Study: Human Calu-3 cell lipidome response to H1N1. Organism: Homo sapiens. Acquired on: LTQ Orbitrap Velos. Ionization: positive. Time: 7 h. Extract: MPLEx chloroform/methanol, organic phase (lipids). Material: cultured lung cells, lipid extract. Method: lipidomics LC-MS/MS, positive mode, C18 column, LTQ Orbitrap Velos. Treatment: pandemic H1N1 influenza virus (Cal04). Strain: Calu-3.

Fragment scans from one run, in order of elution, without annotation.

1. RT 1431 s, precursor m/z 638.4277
++++ (above 50% of base peak): [583.258]
++ (5-20%): [301.247 380.343 383.207 582.217]
+ (below 5%): [283.138 451.385 517.253 527.190 577.913 584.501 597.334 610.961 622.318]

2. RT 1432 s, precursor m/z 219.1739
++++ (above 50% of base peak): [163.197 173.185 203.120]
+++ (20-50%): [104.989 121.047 141.024 177.023 201.004]
++ (5-20%): [132.155 137.135 191.205]

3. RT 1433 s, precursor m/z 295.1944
++++ (above 50% of base peak): [277.244]
+++ (20-50%): [263.263]
++ (5-20%): [137.101 149.121 151.140 161.142 197.186 207.082 211.200 220.989 235.097 239.232 259.142 278.144]

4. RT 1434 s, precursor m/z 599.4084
++++ (above 50% of base peak): [219.174 220.178]
+++ (20-50%): [221.180]
++ (5-20%): [344.157]
+ (below 5%): [99.907 129.895 133.085 134.861 161.080 266.142 302.735 343.149 352.322 358.285]

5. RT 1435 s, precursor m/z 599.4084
++++ (above 50% of base peak): [219.081 220.095 582.408]
+++ (20-50%): [221.103 581.636]
++ (5-20%): [452.411 525.626 526.456]
+ (below 5%): [343.403 425.327 537.182 539.314 543.119 590.942]

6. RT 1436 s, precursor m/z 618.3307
++++ (above 50% of base peak): [307.778 538.331 574.880 577.381 590.395 600.540]
+++ (20-50%): [363.125 448.480 531.407 533.649 546.634 558.564 562.536 588.369]

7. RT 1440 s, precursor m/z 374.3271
++++ (above 50% of base peak): [315.138 357.290]
+++ (20-50%): [213.000 314.378 317.056 319.134]
++ (5-20%): [173.909 191.978 192.928 230.035 262.104 332.039 346.169 356.215]

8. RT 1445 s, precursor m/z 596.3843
++++ (above 50% of base peak): [341.151]
+++ (20-50%): [184.963 358.262]
++ (5-20%): [184.073 198.979 339.249 340.252 357.259]
+ (below 5%): [212.995 227.010 241.026 298.230 316.240 339.137]

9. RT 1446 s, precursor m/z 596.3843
++++ (above 50% of base peak): [340.225 341.165 536.453 579.132]
+++ (20-50%): [240.920 254.996 269.115 270.141 318.177 339.327 498.296 540.271 541.246 554.925]

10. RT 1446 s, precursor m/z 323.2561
++++ (above 50% of base peak): [323.256]
++ (5-20%): [98.984]
+ (below 5%): [95.060 95.086 97.102 109.101 121.101 121.976 123.117 137.133 276.812 305.229 319.128 321.141]

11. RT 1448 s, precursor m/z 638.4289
++++ (above 50% of base peak): [582.241]
+++ (20-50%): [526.181]
++ (5-20%): [184.073 249.909 301.216 314.379 337.025 353.188 354.190 393.084 394.089 396.018 479.376 581.227]

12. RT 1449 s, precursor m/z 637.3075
++++ (above 50% of base peak): [581.240]
+++ (20-50%): [525.178]
++ (5-20%): [184.073 353.187 393.086]
+ (below 5%): [185.077 301.211 337.023 469.116 581.330]

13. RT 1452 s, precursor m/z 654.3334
++++ (above 50% of base peak): [397.189 596.359 598.442 618.205 636.406 637.390]
+++ (20-50%): [311.254 513.385 549.273 569.384 599.469 610.508 611.963 630.325]

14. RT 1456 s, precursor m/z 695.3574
++++ (above 50% of base peak): [184.073 506.349]
+++ (20-50%): [437.208 438.217 505.348]
++ (5-20%): [99.982 160.028 260.113 317.821 327.174 365.659 396.964 507.352 533.814]

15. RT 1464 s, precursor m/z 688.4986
++++ (above 50% of base peak): [670.309 671.449]
+++ (20-50%): [603.206]
++ (5-20%): [184.057 349.312 415.252 432.178 433.230 503.499 556.344 627.388 628.199 629.433 653.445]

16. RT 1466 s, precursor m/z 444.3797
++++ (above 50% of base peak): [426.223 427.217]
+++ (20-50%): [311.240 399.076]
++ (5-20%): [327.878 335.287 359.049 381.357 384.240 409.004 416.226 427.929 433.280 435.697]

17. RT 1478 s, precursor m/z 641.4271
++++ (above 50% of base peak): [556.178 585.324 623.376]
+++ (20-50%): [382.377 436.927 455.271 545.311 581.148 584.347 597.137 609.981 611.456 618.518 624.470]

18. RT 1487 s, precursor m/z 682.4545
++++ (above 50% of base peak): [637.427 664.386]
+++ (20-50%): [621.361 622.258 623.508 624.564 638.511 646.224 665.452]
++ (5-20%): [455.400 469.526 595.152 597.255 615.864]

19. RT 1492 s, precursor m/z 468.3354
++++ (above 50% of base peak): [294.315 296.322]
+++ (20-50%): [295.319 314.332 450.325]
++ (5-20%): [312.326 313.329 394.298 468.335]
+ (below 5%): [392.294 393.296]

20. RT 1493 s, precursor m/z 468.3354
++++ (above 50% of base peak): [450.331]
++ (5-20%): [312.295 313.316 314.305 449.330]
+ (below 5%): [296.312 425.297 448.312 451.344]

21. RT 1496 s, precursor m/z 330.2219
++++ (above 50% of base peak): [270.199 312.251]
+++ (20-50%): [298.219 313.259]
++ (5-20%): [170.066 202.176 204.107 207.214 210.178 248.055 254.030 272.145 294.332 311.283]

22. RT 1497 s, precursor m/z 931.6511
++++ (above 50% of base peak): [466.429 931.657]
+++ (20-50%): [913.603]
++ (5-20%): [565.595 787.883 809.556 844.541 846.521 870.229 871.447 872.663 887.789 904.224 923.146]

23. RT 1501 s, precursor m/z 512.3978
++++ (above 50% of base peak): [104.107 512.397]
+++ (20-50%): [105.110]
++ (5-20%): [184.073 185.077 451.250]
+ (below 5%): [106.111 125.000 167.979 186.077 450.245 494.386]

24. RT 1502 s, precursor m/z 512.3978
++++ (above 50% of base peak): [451.253 495.257]
+++ (20-50%): [494.305]
++ (5-20%): [104.039 104.996 167.974 327.220 425.493 438.210 449.364 450.461 452.288 453.268 454.342]

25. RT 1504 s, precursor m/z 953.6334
++++ (above 50% of base peak): [488.424 611.379 642.332 892.206 917.295 935.421]
+++ (20-50%): [490.976 833.343 867.979 892.853 893.618 894.614 922.716]
++ (5-20%): [909.355]

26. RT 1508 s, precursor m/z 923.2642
++++ (above 50% of base peak): [493.096]
+++ (20-50%): [477.065 923.262]
++ (5-20%): [511.106]
+ (below 5%): [299.025 315.057 333.066 415.140 437.033 495.076 671.135]

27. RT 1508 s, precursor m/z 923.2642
++++ (above 50% of base peak): [493.074 923.271]
++ (5-20%): [477.084]
+ (below 5%): [315.076 437.124 494.163 671.193]

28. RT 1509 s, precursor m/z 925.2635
++++ (above 50% of base peak): [495.094]
+++ (20-50%): [479.063 925.262]
++ (5-20%): [493.096 494.100 513.105]
+ (below 5%): [301.024 317.055 335.065 439.033 477.064 478.067 497.074 673.135]

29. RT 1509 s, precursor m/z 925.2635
++++ (above 50% of base peak): [495.120]
+++ (20-50%): [493.139 494.183]
++ (5-20%): [479.098]
+ (below 5%): [317.014 477.087 478.085 496.236 673.181 747.276]

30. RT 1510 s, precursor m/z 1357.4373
++++ (above 50% of base peak): [1339.606]
+++ (20-50%): [577.359 881.618 1138.164 1256.614 1287.919 1316.327 1326.257 1329.915 1336.379 1340.406]
++ (5-20%): [1073.815 1156.275 1327.197]

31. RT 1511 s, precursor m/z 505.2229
++++ (above 50% of base peak): [444.353 445.329 462.335 487.250]
+++ (20-50%): [447.249 461.322 488.353]
++ (5-20%): [283.071 301.034 359.247 399.098 443.308 489.147 496.398]

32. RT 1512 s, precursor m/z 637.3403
++++ (above 50% of base peak): [353.187 581.287]
+++ (20-50%): [525.224]
++ (5-20%): [165.031 241.062 297.125 337.023 393.086 525.161 581.207]
+ (below 5%): [147.117 184.073 239.083 469.114]

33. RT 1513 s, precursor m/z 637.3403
++++ (above 50% of base peak): [581.322]
++ (5-20%): [353.181]
+ (below 5%): [393.064 525.194]

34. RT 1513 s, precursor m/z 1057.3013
++++ (above 50% of base peak): [1057.301]
+++ (20-50%): [415.143 611.102 645.143 805.172]
++ (5-20%): [161.036 571.071 625.116 627.131]
+ (below 5%): [359.080 393.016 429.159 515.006 979.312]

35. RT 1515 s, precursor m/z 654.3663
++++ (above 50% of base peak): [598.064 627.167]
+++ (20-50%): [637.425]
++ (5-20%): [402.097 576.282 627.885 636.474]
+ (below 5%): [431.389 496.276 569.198 570.973 594.437 596.265 611.269]

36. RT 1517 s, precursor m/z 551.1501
++++ (above 50% of base peak): [493.096 551.149]
+++ (20-50%): [477.065]
++ (5-20%): [138.993 184.073 299.021 511.106]
+ (below 5%): [104.107 120.982 148.988 373.110 429.126 437.033 473.162]

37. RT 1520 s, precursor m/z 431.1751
++++ (above 50% of base peak): [161.027 318.998 375.135]
+++ (20-50%): [225.004 311.277 320.958]
++ (5-20%): [179.033 243.096 312.308 335.200 357.175 413.318]
+ (below 5%): [208.926 255.085]

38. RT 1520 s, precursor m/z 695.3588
++++ (above 50% of base peak): [635.138 637.237 677.369]
+++ (20-50%): [183.993 506.402 572.292 597.565 639.398 676.495]
++ (5-20%): [511.400 620.442 634.232 638.025 678.295]

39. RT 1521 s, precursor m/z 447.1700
++++ (above 50% of base peak): [391.082]
+++ (20-50%): [335.098]
++ (5-20%): [223.060 259.024 279.096 431.151]
+ (below 5%): [177.028 215.173 241.065 271.235 289.274 307.157 392.101 429.377]

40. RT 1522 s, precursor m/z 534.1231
++++ (above 50% of base peak): [477.065 493.096]
++ (5-20%): [104.107 299.025 304.940 315.056 333.032 333.063 383.083 437.034 474.303 495.075]
+ (below 5%): [224.974 315.021]

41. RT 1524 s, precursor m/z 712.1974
++++ (above 50% of base peak): [425.115 571.317 591.709 613.717 653.411 693.537 694.345]
+++ (20-50%): [408.074 627.170 633.610 648.484 667.806 668.666 682.709]

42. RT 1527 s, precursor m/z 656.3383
++++ (above 50% of base peak): [639.398]
+++ (20-50%): [595.991 598.004 638.458]
++ (5-20%): [213.170 329.096 491.400 513.902 571.207 574.806 599.342 612.170 629.271 642.114]

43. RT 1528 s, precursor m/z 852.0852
++++ (above 50% of base peak): [793.709 835.086]
+++ (20-50%): [765.588 767.332]
++ (5-20%): [566.151 645.758 667.631 753.954 759.279 763.703 764.410 792.620 820.505 834.390]

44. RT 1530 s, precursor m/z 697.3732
++++ (above 50% of base peak): [637.314]
++ (5-20%): [599.539 638.390 654.533 679.445 680.457]
+ (below 5%): [440.334 573.934 577.615 585.333 612.122 639.359 675.554 687.878]

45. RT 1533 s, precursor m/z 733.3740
++++ (above 50% of base peak): [184.017]
+++ (20-50%): [715.476]
++ (5-20%): [185.067 547.392 672.704 673.474 685.738 714.455 716.501]
+ (below 5%): [490.366 635.555 647.374 674.222 724.491]

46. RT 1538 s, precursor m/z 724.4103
++++ (above 50% of base peak): [625.628 626.627 706.301]
+++ (20-50%): [664.292 666.324 707.485]
++ (5-20%): [468.169 604.305 639.404 663.414 682.245 692.294 696.727 715.272]

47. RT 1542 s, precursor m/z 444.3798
++++ (above 50% of base peak): [311.296]
++ (5-20%): [359.228 426.133 427.175]
+ (below 5%): [220.889 257.297 331.297 364.018 370.966 372.788 384.076 385.335 413.758 415.183]

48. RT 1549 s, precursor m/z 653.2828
++++ (above 50% of base peak): [597.219 653.282]
+++ (20-50%): [541.157]
++ (5-20%): [329.097 409.063]
+ (below 5%): [99.026 385.159 465.126 485.094]

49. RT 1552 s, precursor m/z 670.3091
++++ (above 50% of base peak): [614.338 653.171]
+++ (20-50%): [613.312 626.047 634.354 651.891]
++ (5-20%): [413.159 481.423 585.070 599.364 606.450 610.171 612.126 628.950]

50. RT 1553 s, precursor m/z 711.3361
++++ (above 50% of base peak): [612.582 613.554 652.691 692.797 693.587]
+++ (20-50%): [553.258 580.731 591.789 625.926 651.266 667.064 675.350 694.547 702.234]

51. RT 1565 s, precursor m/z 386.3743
++++ (above 50% of base peak): [325.329]
++ (5-20%): [310.310 324.326 354.300 386.379]
+ (below 5%): [133.963 183.857 206.967 239.084 248.075 261.808 264.963 265.958]

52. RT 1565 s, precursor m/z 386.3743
++++ (above 50% of base peak): [325.371]
+++ (20-50%): [368.307]
++ (5-20%): [324.340 326.348 354.390 369.310]
+ (below 5%): [207.101 255.209 256.256 297.333 328.127 329.162 345.238 377.904]

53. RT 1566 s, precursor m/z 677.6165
++++ (above 50% of base peak): [184.073 409.140]
+++ (20-50%): [407.138 408.146]
++ (5-20%): [101.122 185.077 272.152 272.851 350.306 367.076 410.142 521.041 521.406 609.841]

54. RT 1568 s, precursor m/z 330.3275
++++ (above 50% of base peak): [313.284]
+++ (20-50%): [312.288]
+ (below 5%): [203.100 204.058 253.025 268.273 270.249 288.150 310.329]

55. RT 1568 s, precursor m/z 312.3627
++++ (above 50% of base peak): [312.362]
+++ (20-50%): [311.294 312.298]
+ (below 5%): [312.087 312.154 312.186 312.202 312.223 312.254]

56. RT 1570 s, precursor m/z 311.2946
++++ (above 50% of base peak): [311.299]
++ (5-20%): [275.314 279.224 293.180]
+ (below 5%): [137.124 151.077 205.160 247.250 251.142 253.190 267.172 269.198 283.342 294.215]

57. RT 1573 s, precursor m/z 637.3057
++++ (above 50% of base peak): [581.241]
+++ (20-50%): [525.179 637.303]
++ (5-20%): [184.073 337.023 393.085 469.117]
+ (below 5%): [147.116 185.077 239.046 353.188]

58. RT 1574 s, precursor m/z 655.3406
++++ (above 50% of base peak): [599.219]
+++ (20-50%): [370.186 371.188 543.155]
++ (5-20%): [117.070 181.026 223.112 369.182 447.171 448.173 449.174 542.161 598.220]
+ (below 5%): [411.062]

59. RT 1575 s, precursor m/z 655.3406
++++ (above 50% of base peak): [599.256]
++ (5-20%): [543.239 598.283]
+ (below 5%): [370.225 371.285 387.190 447.264 449.211 535.464 541.198 542.291 600.382 637.109 638.210]

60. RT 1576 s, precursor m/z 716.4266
++++ (above 50% of base peak): [410.164]
+++ (20-50%): [207.061 509.216 510.094 511.166 548.190 604.317 660.401]
++ (5-20%): [285.153 508.428 547.536 659.783 698.388 699.496]

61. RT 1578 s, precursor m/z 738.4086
++++ (above 50% of base peak): [548.287]
++ (5-20%): [695.478]
+ (below 5%): [213.073 495.166 496.259 530.376 532.328 547.309 549.448 680.587 681.394 682.450 694.372 720.583]

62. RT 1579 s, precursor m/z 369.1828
++++ (above 50% of base peak): [281.017]
++ (5-20%): [146.975 180.984 309.107 327.121 351.132]
+ (below 5%): [149.081 207.062 279.102 298.976 310.238 311.017 313.137 352.181]

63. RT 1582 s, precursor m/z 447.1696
++++ (above 50% of base peak): [391.115 429.257]
+++ (20-50%): [335.076 387.281]
++ (5-20%): [140.955 279.185 289.218 307.206 314.370 321.199 369.324 388.170 392.144 430.072]

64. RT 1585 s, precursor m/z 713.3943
++++ (above 50% of base peak): [184.073 191.143]
+++ (20-50%): [369.183 370.186]
++ (5-20%): [321.187 323.197 371.189 448.174 449.172 506.271 640.333 655.342]
+ (below 5%): [420.210 452.027]

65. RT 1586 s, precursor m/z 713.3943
++++ (above 50% of base peak): [653.666 655.297]
+++ (20-50%): [349.320 592.516 628.143 669.490 694.575 695.247 696.575]
++ (5-20%): [540.357 573.276 640.563 681.499 710.641]

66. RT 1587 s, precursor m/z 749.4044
++++ (above 50% of base peak): [184.073]
+++ (20-50%): [97.076]
++ (5-20%): [185.077]
+ (below 5%): [125.000 186.078]

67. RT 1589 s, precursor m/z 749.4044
++++ (above 50% of base peak): [184.027]
+++ (20-50%): [731.019]
++ (5-20%): [433.213 549.298 576.828 650.680 664.400 671.198 689.415 690.270 691.283 706.225 713.504 731.909]

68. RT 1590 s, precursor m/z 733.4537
++++ (above 50% of base peak): [184.073]
++ (5-20%): [135.080 185.077 191.142]
+ (below 5%): [136.951 137.097 142.036 243.890]

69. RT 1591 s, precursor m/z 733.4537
++++ (above 50% of base peak): [184.141 701.064]
+++ (20-50%): [715.194 715.933]
++ (5-20%): [462.904 548.754 631.797 635.589 672.883 675.167 685.287 697.367 702.147 716.623]

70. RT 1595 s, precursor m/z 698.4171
++++ (above 50% of base peak): [642.362]
++ (5-20%): [381.250 383.370 452.198 508.261 586.436 600.617 654.344 680.301 681.528 688.939]
+ (below 5%): [382.392 638.359 639.948]

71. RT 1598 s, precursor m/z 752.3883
++++ (above 50% of base peak): [722.340 752.386]
+++ (20-50%): [562.251]
++ (5-20%): [213.125 532.203 720.397]
+ (below 5%): [184.073 191.142 506.188 563.254 695.317 696.324 724.392 737.359]

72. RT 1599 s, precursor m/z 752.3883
++++ (above 50% of base peak): [562.249]
+++ (20-50%): [546.288 653.609 696.471 722.362 737.323]
++ (5-20%): [693.670 695.370 709.502 720.553 724.405 733.641 734.560 735.626]

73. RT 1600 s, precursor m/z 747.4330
++++ (above 50% of base peak): [184.034]
+++ (20-50%): [730.576]
++ (5-20%): [185.065 433.363 650.576 663.302 687.811 704.003 712.349 729.649 739.441]
+ (below 5%): [439.150 563.651 613.401]

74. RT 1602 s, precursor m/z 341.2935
++++ (above 50% of base peak): [341.292]
++ (5-20%): [324.986]
+ (below 5%): [95.085 120.146 128.924 165.157 296.293 321.755]

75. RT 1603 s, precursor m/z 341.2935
++++ (above 50% of base peak): [323.236]
+++ (20-50%): [281.045]
++ (5-20%): [123.048 177.087 209.070 257.270 259.037 267.190 281.942 285.289 299.034 305.083 324.087 325.069]

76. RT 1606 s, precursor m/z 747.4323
++++ (above 50% of base peak): [184.005]
++ (5-20%): [547.484 562.476 711.226 728.580 729.547]
+ (below 5%): [185.054 463.263 649.490 662.454 686.972 687.641 730.689 737.971]

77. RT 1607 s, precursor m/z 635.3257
++++ (above 50% of base peak): [579.295]
++ (5-20%): [219.178 241.240 271.176 523.254]
+ (below 5%): [215.224 320.240 417.265 467.052 591.068 593.428 599.350 617.205 618.738]

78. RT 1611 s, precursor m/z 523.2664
++++ (above 50% of base peak): [505.293]
+++ (20-50%): [401.243 463.179 467.150]
++ (5-20%): [184.062 221.181 325.247 361.221 377.289 449.350 460.102 465.309 504.530 506.225]

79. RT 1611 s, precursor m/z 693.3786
++++ (above 50% of base peak): [184.073]
+++ (20-50%): [504.247 633.309]
++ (5-20%): [185.077 315.228 505.346]
+ (below 5%): [138.873 424.345 518.498 594.120 604.368]

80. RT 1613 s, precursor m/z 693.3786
++++ (above 50% of base peak): [184.065 633.267 675.393]
+++ (20-50%): [504.324 505.466 632.380 635.184 667.609]
++ (5-20%): [395.432 437.297 519.423 649.413 651.488 676.420]

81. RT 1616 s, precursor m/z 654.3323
++++ (above 50% of base peak): [636.420 637.475]
+++ (20-50%): [598.311]
++ (5-20%): [370.146 533.453 539.396 542.122 593.622 594.629 597.133 604.705 610.526 634.806 645.660]

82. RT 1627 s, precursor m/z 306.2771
++++ (above 50% of base peak): [288.253]
+++ (20-50%): [211.974 247.244 260.173 262.098 263.918 264.897 278.336 289.270]
++ (5-20%): [166.051 203.236 220.840 232.084 270.306]

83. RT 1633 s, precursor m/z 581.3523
++++ (above 50% of base peak): [393.085 525.179]
+++ (20-50%): [337.023 469.117]
++ (5-20%): [147.116 184.074 239.047]
+ (below 5%): [148.814 230.246 261.311 312.263 365.300 371.665 376.843]

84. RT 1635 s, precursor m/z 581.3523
++++ (above 50% of base peak): [525.228]
+++ (20-50%): [563.431]
++ (5-20%): [184.071 497.277 521.250 523.162 524.098 526.310 545.435 562.781 564.141 565.192]
+ (below 5%): [495.811 537.298]

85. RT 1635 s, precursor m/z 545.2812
++++ (above 50% of base peak): [545.282]
+++ (20-50%): [220.863]
++ (5-20%): [116.968 122.094 137.849 180.134 190.934 230.858 248.990 272.302 312.365 333.057 456.738]

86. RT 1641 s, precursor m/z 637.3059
++++ (above 50% of base peak): [581.242]
+++ (20-50%): [525.179]
++ (5-20%): [184.073 337.023 393.086 469.117 637.303]
+ (below 5%): [147.116 239.047 294.951 295.109]

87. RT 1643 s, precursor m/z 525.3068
++++ (above 50% of base peak): [402.252 403.201]
+++ (20-50%): [326.163 327.173 507.355]
++ (5-20%): [117.033 193.135 194.139 222.174 325.194 401.220 465.230 469.279 508.374]

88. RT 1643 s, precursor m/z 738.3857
++++ (above 50% of base peak): [213.125 532.277 738.393]
+++ (20-50%): [548.270]
++ (5-20%): [184.073 191.143 229.099 242.152 342.142 354.141 492.211 681.339 682.344 723.380]

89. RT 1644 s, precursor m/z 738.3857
++++ (above 50% of base peak): [548.247 682.347]
+++ (20-50%): [532.291 681.442]
++ (5-20%): [549.177 695.427 720.506]
+ (below 5%): [639.496 640.581 679.658 680.535 693.716 719.661 722.691]

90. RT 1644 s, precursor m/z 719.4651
++++ (above 50% of base peak): [184.073 191.143 192.146]
++ (5-20%): [135.080 185.076 193.149 530.263 663.327 676.337]
+ (below 5%): [136.083 149.096 664.334 677.348 704.367]

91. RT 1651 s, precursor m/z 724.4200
++++ (above 50% of base peak): [533.324]
+++ (20-50%): [532.341 534.316]
+ (below 5%): [213.027 535.302]
